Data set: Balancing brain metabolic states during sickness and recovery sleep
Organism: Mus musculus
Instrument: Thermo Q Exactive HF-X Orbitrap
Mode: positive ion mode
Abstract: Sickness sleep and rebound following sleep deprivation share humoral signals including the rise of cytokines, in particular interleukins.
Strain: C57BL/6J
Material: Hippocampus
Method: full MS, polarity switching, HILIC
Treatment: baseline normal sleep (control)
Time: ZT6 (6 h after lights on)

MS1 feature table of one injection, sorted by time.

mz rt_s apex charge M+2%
395.1083 586 3.1e5 - -
114.0661 587 5.6e6 - -
215.1024 587 1.1e6 - -
213.0399 587 9.1e5 - -
148.0716 587 6.1e5 - -
239.0313 587 4.8e5 - -
195.0165 587 4.7e5 - -
198.0760 587 3.5e5 - -
850.1066 587 3.2e5 - -
639.0716 588 5.2e6 1 4
258.1098 588 3.6e6 - -
128.1069 588 3.5e6 - -
239.1388 588 2.8e6 - -
324.0586 588 1.5e6 1 -
384.1494 588 1.5e6 1 -
615.1535 588 1.1e6 1 -
282.1179 588 7.6e5 - -
241.0487 588 5.6e5 - -
212.1211 588 5.5e5 - -
162.1123 588 5.4e5 - -
132.0648 588 3.2e5 - -
855.0648 589 4.5e6 1 8
125.0709 589 1.7e6 - -
560.0895 589 1.5e6 - -
450.0179 589 1.4e6 1 -
112.0505 589 1.3e6 - -
506.0135 589 1.0e6 - -
120.0654 589 6.2e5 - -
241.1543 589 4.2e5 - -
491.0319 589 3.1e5 - -
136.0617 590 4.5e6 1 -
776.0826 590 1.7e6 1 -
102.1277 590 1.4e6 - -
175.0825 590 1.2e6 - -
107.0074 590 9.6e5 - -
107.0085 590 7.5e5 - -
213.0945 590 6.7e5 - -
247.1663 590 4.8e5 - -
488.3939 590 4.2e5 - -
603.9998 590 3.4e5 - -
353.0616 591 2.2e6 - -
235.0922 591 1.4e6 - -
639.1232 591 7.4e5 - -
217.0816 591 5.6e5 - -
697.1002 591 5.2e5 - -
611.0111 591 3.8e5 - -
131.1178 591 3.3e5 - -
168.0688 591 3.2e5 - -
186.0777 591 3.0e5 - -
250.0931 592 1.3e6 - -
298.0964 592 6.4e5 - -
490.0727 594 5.1e6 1 3
114.0662 594 4.9e6 - -
710.0735 594 1.9e6 1 -
220.0034 594 1.0e6 - -
631.0916 594 8.0e5 - -
278.1244 594 7.1e5 - -
271.1049 594 5.6e5 - -
343.0116 594 4.7e5 - -
231.0261 594 3.3e5 - -
89.0790 594 3.2e5 - -
122.0811 595 3.1e6 1 -
353.1136 595 8.9e5 - -
422.9778 595 6.2e5 - -
180.0865 595 4.4e5 - -
424.0638 596 4.3e6 1 -
88.1120 596 1.2e6 - -
247.1285 596 1.2e6 - -
565.0827 596 1.0e6 - -
589.0285 596 7.3e5 - -
299.9693 596 3.3e5 - -
687.0051 596 3.1e5 - -
545.9862 597 1.6e6 - -
164.0081 597 9.5e5 - -
305.0269 597 6.9e5 - -
459.0085 597 5.1e5 - -
379.9357 597 5.1e5 - -
195.0878 597 5.0e5 - -
221.0766 597 4.4e5 - -
502.9440 598 2.9e6 - -
140.0105 598 1.4e6 - -
372.0450 598 3.0e5 - -
317.9899 599 9.0e5 - -
443.9423 599 4.8e5 - -
240.0030 599 4.0e5 - -
465.0776 599 3.7e5 - -
459.9020 600 4.8e6 1 3
116.0106 600 2.1e6 - -
124.0869 601 3.3e6 - -
144.9821 601 9.7e5 - -
248.0874 601 4.0e5 - -
142.0404 601 3.4e5 - -
679.8011 601 3.3e5 - -
140.0107 603 6.2e6 - -
335.0732 603 1.6e6 1 -
433.8865 603 5.5e5 - -
212.1205 603 4.3e5 - -
294.9375 603 4.1e5 - -
338.0759 604 4.1e6 1 -
81.0335 604 2.1e6 - -
97.0284 604 1.4e6 - -
181.0705 604 7.7e5 - -
127.0389 604 7.4e5 - -
120.9661 604 3.3e5 - -
69.7605 604 2.9e5 - -
400.9002 605 1.3e6 - -
514.8369 605 4.8e5 - -
636.7592 605 4.0e5 - -
400.9695 606 4.2e5 - -
399.9037 606 3.9e5 - -
620.7993 606 3.1e5 - -
274.9478 607 9.7e5 - -
383.1155 607 5.7e5 - -
203.0525 608 2.6e6 1 -
336.8936 608 1.9e6 - -
437.1332 608 1.1e6 1 -
438.8420 608 6.1e5 - -
244.0790 608 6.1e5 - -
494.8470 608 4.8e5 - -
316.9038 608 4.7e5 - -
414.8835 608 3.4e5 - -
556.7930 608 3.1e5 - -
205.0818 608 3.1e5 - -
132.1019 609 2.1e6 - -
216.0865 609 1.0e6 - -
212.0996 609 7.3e5 - -
402.0555 609 5.8e5 - -
212.0893 609 5.4e5 - -
382.9591 609 4.2e5 - -
144.1019 610 2.4e6 1 -
278.0632 610 8.3e5 - -
389.1313 610 3.9e5 - -
480.9359 610 3.2e5 - -
109.0284 612 2.9e6 1 -
256.9275 612 9.6e5 - -
451.1664 612 2.8e5 - -
562.1542 613 1.4e6 1 -
285.1206 613 1.4e6 1 -
116.1069 613 5.6e5 - -
482.1974 613 4.1e5 - -
84.0808 613 3.5e5 - -
152.0553 613 3.0e5 - -
90.0913 614 3.4e5 - -
112.0505 615 4.0e6 1 -
588.0861 615 4.6e5 - -
623.0307 615 4.5e5 - -
469.0493 615 3.4e5 - -
268.1024 616 1.5e6 1 -
346.0405 616 9.5e5 1 -
219.1338 616 5.2e5 - -
223.0745 617 5.8e6 1 4
338.3412 617 4.3e5 1 -
88.0215 617 3.1e5 - -
122.0811 618 3.4e6 - -
132.1018 618 2.0e6 - -
191.0662 619 1.4e6 - -
193.9977 621 2.6e6 - -
219.0052 621 1.5e6 - -
237.0157 621 7.8e5 - -
313.0290 621 4.2e5 - -
171.0052 621 3.3e5 - -
243.0263 622 2.8e6 1 -
176.9615 622 1.4e6 - -
261.0367 622 1.4e6 - -
283.0186 622 1.0e6 - -
273.0366 622 5.3e5 - -
225.0157 622 3.8e5 - -
303.0472 623 1.8e6 1 -
198.9531 623 1.1e6 - -
97.0283 623 6.1e5 - -
343.0396 623 3.0e5 - -
193.9977 624 2.7e6 - -
97.0283 625 1.0e6 - -
584.0881 626 3.3e6 1 5
132.1018 626 2.0e6 - -
589.0433 626 1.0e6 1 -
580.9727 626 1.0e6 1 -
502.9856 626 6.8e5 - -
665.0383 626 5.0e5 - -
426.9907 627 7.7e5 - -
809.0103 627 3.5e5 - -
114.0661 628 4.4e6 - -
291.1294 628 3.0e6 1 -
212.1208 630 4.8e5 - -
262.0503 630 4.0e5 - -
567.9690 631 3.1e5 - -
162.1124 631 2.9e5 - -
529.9717 632 1.7e6 1 12
529.9843 632 1.3e6 1 -
346.1256 632 6.4e5 - -
683.9660 632 5.9e5 - -
570.9980 632 4.3e5 - -
126.9988 632 2.9e5 - -
431.1017 633 4.8e6 1 8
422.0354 633 2.1e6 1 -
871.0598 633 1.1e6 1 -
427.0946 633 8.7e5 1 -
768.0664 633 5.4e5 1 -
212.0901 633 5.2e5 - -
912.0040 633 4.6e5 - -
627.9481 633 3.1e5 - -
152.0566 634 5.7e6 1 -
727.1223 634 7.0e5 1 -
442.0419 634 3.1e5 - -
365.0619 634 3.1e5 - -
538.0828 635 6.3e5 1 -
386.0466 636 1.3e6 1 -
540.0285 636 7.8e5 - -
74.0963 636 5.2e5 - -
177.0506 636 3.4e5 - -
128.1069 637 3.2e6 - -
125.0709 637 1.7e6 - -
190.0498 637 5.1e5 - -
721.5000 639 4.2e5 - -
624.0943 639 3.5e5 - -
243.0738 640 1.9e6 1 -
320.1084 640 4.4e5 - -
225.0156 641 3.0e6 1 -
744.0817 641 1.4e6 1 -
207.0052 641 1.2e6 - -
372.5444 641 7.0e5 2 -
298.9926 641 3.9e5 - -
128.0706 641 3.6e5 - -
88.0756 642 6.4e6 - -
114.0661 642 4.7e6 - -
278.0632 642 4.6e6 1 -
283.0185 642 3.4e6 1 -
242.6418 642 2.5e6 2 -
521.0660 642 2.4e6 1 -
127.0389 642 2.3e6 1 -
132.1018 642 2.3e6 - -
243.0262 642 9.4e5 - -
339.0139 642 4.7e5 - -
543.0480 642 4.6e5 - -
109.0284 642 4.5e5 - -
458.9821 642 4.2e5 - -
212.1023 642 4.1e5 - -
364.0997 642 2.9e5 - -
205.1181 643 4.9e5 - -
205.0025 643 4.6e5 - -
375.1141 643 4.3e5 - -
234.0768 643 3.5e5 - -
721.2131 643 3.3e5 - -
360.1495 643 3.0e5 - -
343.0534 644 2.0e6 - -
565.1269 644 5.6e5 - -
408.1607 645 3.4e6 1 -
631.1698 645 3.2e6 - -
263.0871 645 2.7e6 1 -
437.0004 645 2.2e6 - -
609.1877 645 2.0e6 - -
404.0251 645 1.1e6 - -
254.9483 645 3.7e5 - -
287.0870 647 3.8e6 1 -
102.0549 647 2.4e6 - -
710.0767 647 1.8e6 - -
552.8444 647 1.7e6 - -
657.0252 647 1.7e6 - -
76.2730 647 1.3e6 - -
241.0816 647 1.2e6 - -
88.0393 647 1.0e6 - -
158.0448 647 9.3e5 - -
76.2737 647 9.1e5 - -
306.0950 647 7.5e5 - -
269.0765 647 6.7e5 - -
136.0393 647 6.5e5 - -
245.0766 647 6.2e5 - -
394.8913 647 5.6e5 - -
212.0699 647 4.9e5 - -
171.0764 647 4.1e5 - -
612.9640 647 3.9e5 - -
185.0556 647 3.8e5 - -
631.4382 647 3.5e5 - -
322.1240 647 3.5e5 - -
148.0458 647 3.3e5 - -
217.0817 647 3.1e5 - -
721.3569 648 4.9e5 - -
314.1462 648 4.5e5 - -
195.0763 648 3.4e5 - -
220.1820 648 3.0e5 - -
304.2478 648 2.9e5 - -
176.9510 649 3.3e6 - -
709.9330 649 1.8e6 - -
193.9911 649 1.8e6 - -
710.2200 649 1.7e6 - -
621.5678 649 1.5e6 - -
735.2135 649 5.4e5 - -
621.8186 649 4.8e5 - -
621.9442 649 4.5e5 - -
827.9206 649 4.4e5 3 -
735.3571 649 4.3e5 - -
140.9947 649 3.7e5 - -
621.4428 650 1.8e6 - -
187.0002 650 1.2e6 - -
194.0112 650 5.8e5 - -
352.9702 650 5.6e5 - -
141.0909 650 3.1e5 - -
176.9640 651 3.0e6 - -
392.9146 651 1.7e6 - -
176.9839 651 1.6e6 - -
176.9615 651 1.3e6 - -
621.6935 651 1.2e6 - -
97.0048 651 8.3e5 - -
314.9436 651 7.6e5 - -
734.9274 651 6.0e5 - -
710.6500 651 4.9e5 - -
584.8178 651 3.7e5 - -
195.1226 651 3.6e5 - -
374.9040 652 4.0e6 1 11
88.2330 652 4.0e6 - -
415.9305 652 2.8e6 1 17
257.9774 652 2.8e6 - -
239.9668 652 2.5e6 1 10
194.9816 652 2.1e6 - -
552.8562 652 1.7e6 - -
726.8309 652 1.5e6 1 -
132.2228 652 6.7e5 - -
140.9496 652 6.0e5 - -
132.2244 652 6.0e5 - -
123.0402 652 5.9e5 - -
78.3165 652 4.3e5 - -
78.3171 652 3.9e5 - -
217.9716 652 3.9e5 - -
193.2142 652 3.7e5 - -
238.9412 652 3.6e5 - -
882.8290 652 3.6e5 - -
88.2322 653 5.5e6 - -
550.8679 653 4.1e6 1 14
195.0010 653 4.0e6 - -
95.9966 653 1.9e6 - -
315.9413 653 9.1e5 - -
176.2887 653 7.8e5 - -
177.6575 653 7.5e5 - -
409.8519 653 7.4e5 - -
291.0818 653 6.9e5 - -
585.8155 653 5.4e5 - -
618.0726 653 4.1e5 - -
354.8708 653 4.1e5 - -
259.9750 653 3.7e5 - -
351.0145 653 3.6e5 - -
450.8786 653 2.9e5 - -
78.9936 653 2.9e5 - -
880.8258 654 6.5e6 - -
352.9895 654 2.9e6 - -
352.9447 654 2.4e6 - -
709.7900 654 1.8e6 - -
140.0106 654 1.7e6 - -
282.9909 654 1.1e6 - -
352.9561 654 6.8e5 - -
721.8884 654 6.4e5 - -
414.8620 654 3.9e5 - -
108.0806 654 3.9e5 - -
164.0667 654 3.5e5 - -
572.8153 654 3.4e5 - -
273.9170 654 3.0e5 - -
176.9510 655 6.0e6 - -
193.9924 655 3.0e6 - -
194.9947 655 1.4e6 - -
728.8201 655 7.6e5 - -
238.0377 655 7.1e5 - -
619.3173 655 5.3e5 - -
410.9457 655 3.9e5 - -
194.7858 655 3.5e5 - -
176.9529 657 5.8e6 - -
176.9910 657 5.8e6 - -
176.9747 657 5.6e6 - -
176.9769 657 4.1e6 - -
194.0204 657 2.3e6 - -
193.9768 657 2.2e6 - -
352.8836 657 1.8e6 - -
194.0044 657 1.6e6 - -
613.1584 657 1.4e6 1 -
621.1920 657 1.2e6 - -
95.9954 657 3.5e5 - -
619.1887 657 2.9e5 - -
352.9857 658 1.7e6 - -
277.1025 658 5.8e5 - -
446.1192 658 5.3e5 - -
881.8293 658 4.7e5 - -
376.8927 659 2.4e6 - -
193.9928 659 1.8e6 - -
308.0807 659 8.7e5 - -
545.9250 659 7.9e5 - -
146.9803 659 5.1e5 - -
212.0887 659 4.6e5 - -
393.9195 660 9.7e5 - -
621.0666 660 7.6e5 - -
101.0709 660 3.8e5 - -
284.0526 660 3.0e5 - -
621.3174 661 1.8e6 - -
109.0760 661 7.1e5 - -
710.5057 661 6.5e5 - -
193.9862 661 5.1e5 - -
119.0895 661 5.0e5 - -
212.0999 661 4.1e5 - -
176.9783 662 1.9e6 - -
352.9241 662 1.7e6 - -
177.0071 662 4.8e5 - -
827.9202 662 4.6e5 - -
140.9496 662 3.6e5 - -
